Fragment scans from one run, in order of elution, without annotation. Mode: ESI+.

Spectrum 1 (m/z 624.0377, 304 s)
622.029 100
540.007 17
477.989 8
558.016 7
475.992 6
393.969 6
413.970 5
289.947 5
455.983 4

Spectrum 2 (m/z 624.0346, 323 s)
622.028 100
540.009 12
477.985 6
415.976 5
475.996 5

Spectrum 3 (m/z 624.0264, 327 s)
622.029 100
540.004 13
455.990 7
558.014 6
477.993 5
415.970 5
624.031 4
393.968 4

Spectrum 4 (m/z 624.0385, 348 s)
622.029 100
540.005 10
558.013 6
393.970 6
413.971 5
477.984 5
475.997 5
455.983 4
331.948 4

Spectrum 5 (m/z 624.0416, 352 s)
622.030 100
540.006 15
558.010 5
477.990 5
415.973 5
331.954 4
475.995 4
455.996 4

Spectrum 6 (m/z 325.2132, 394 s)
325.211 100
323.230 19
323.205 13
283.196 12
158.192 11
57.963 10
109.098 10
91.055 10
217.857 9
261.083 9

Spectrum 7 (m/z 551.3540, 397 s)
551.354 100
158.965 6
548.165 5
287.153 5
159.063 5
486.204 5
415.771 5
327.229 5
122.124 5
199.108 5

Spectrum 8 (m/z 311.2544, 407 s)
171.012 100
294.094 100
180.877 96
120.982 92
184.980 88
109.100 85
309.276 85
149.014 82
235.136 81
170.895 79

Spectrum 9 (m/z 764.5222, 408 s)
764.526 100
496.344 43
621.427 27
525.847 27
496.825 26
409.260 24
584.405 24
467.308 23
641.438 23
447.293 20

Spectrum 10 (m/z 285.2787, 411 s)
269.220 100
192.873 89
225.162 89
157.102 75
189.167 68
149.097 66
283.201 64
242.167 60
143.083 55
234.895 54

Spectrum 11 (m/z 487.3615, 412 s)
487.363 100
485.381 12
162.985 9
244.189 9
111.126 8
188.984 8
301.130 8
485.236 8
176.005 8
341.229 8

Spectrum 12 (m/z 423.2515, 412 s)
189.005 100
174.992 100
185.011 83
173.010 72
143.001 67
170.995 56
167.033 55
199.024 54
176.996 53
198.998 49

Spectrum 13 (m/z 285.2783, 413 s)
145.098 100
119.085 73
283.211 71
201.124 70
269.228 69
143.085 65
171.110 63
192.872 63
210.890 59
135.116 56

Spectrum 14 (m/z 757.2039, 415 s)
554.370 100
175.133 99
117.091 94
505.340 93
467.306 84
389.256 82
525.343 75
380.251 74
409.266 69
186.125 64

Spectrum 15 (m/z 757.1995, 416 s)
438.292 100
409.268 91
380.243 83
496.828 73
389.250 65
175.132 64
496.330 63
371.234 60
195.147 59
505.337 57

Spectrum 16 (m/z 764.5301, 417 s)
764.524 100
438.291 25
583.877 18
679.461 18
409.271 17
564.379 16
496.331 16
175.134 15
351.216 15
215.141 14

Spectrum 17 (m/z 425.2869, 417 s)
425.285 100
173.011 39
158.995 37
170.996 36
174.983 33
203.033 31
187.003 29
167.036 26
185.011 24
141.021 23

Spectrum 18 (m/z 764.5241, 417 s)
764.526 100
496.328 23
467.315 21
505.340 20
117.093 16
438.291 15
351.230 14
467.805 13
525.347 13
621.421 13

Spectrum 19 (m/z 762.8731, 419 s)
409.267 100
438.291 62
371.247 60
496.837 55
680.460 55
525.836 54
389.249 54
175.133 52
467.297 52
197.110 50

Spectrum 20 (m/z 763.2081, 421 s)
525.357 100
380.750 77
737.493 77
467.311 71
496.328 69
554.358 68
496.841 66
157.124 65
186.124 63
525.860 61

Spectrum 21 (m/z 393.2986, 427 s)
149.022 100
174.990 45
156.980 36
170.995 31
150.028 26
184.985 25
203.024 24
158.994 22
140.005 22
199.024 20

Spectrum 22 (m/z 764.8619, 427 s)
764.862 100
380.250 53
496.323 42
389.264 38
448.294 37
679.461 33
351.227 31
467.306 29
505.342 25
563.365 25

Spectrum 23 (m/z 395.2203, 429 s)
174.990 100
173.012 81
184.987 76
170.995 76
185.010 71
158.995 61
189.006 53
116.976 51
331.177 48
313.165 39

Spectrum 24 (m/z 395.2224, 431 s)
174.989 100
189.007 80
185.008 79
173.011 67
158.995 65
191.000 56
313.166 51
170.996 49
143.001 49
199.026 43

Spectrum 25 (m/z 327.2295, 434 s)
327.231 100
215.894 31
253.904 20
255.090 16
185.883 16
153.133 15
168.805 15
247.846 15
228.896 14
234.889 14

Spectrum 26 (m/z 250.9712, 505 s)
115.960 100
133.969 25
113.964 18
131.971 16
172.920 15
116.063 14
156.991 14
216.922 14
47.953 13
201.931 13

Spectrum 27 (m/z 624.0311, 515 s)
622.028 100
540.006 13
477.989 6

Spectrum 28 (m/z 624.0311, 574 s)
622.029 100
540.004 15

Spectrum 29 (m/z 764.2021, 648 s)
496.329 100
737.523 96
467.321 94
447.290 79
563.373 79
438.285 78
496.838 78
117.092 76
409.771 66
233.177 64

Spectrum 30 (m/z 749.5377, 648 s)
175.132 100
137.108 64
117.091 63
115.072 57
505.330 56
195.146 54
233.174 53
389.254 51
108.085 49
157.119 45

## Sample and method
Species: Homo sapiens
MS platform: maXis
Study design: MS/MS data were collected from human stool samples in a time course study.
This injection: material: stool; method: maXis instrument, MS/MS
Study: Human Stool Study from Human Stool
Keywords: Human, Time Course, Stool
Repository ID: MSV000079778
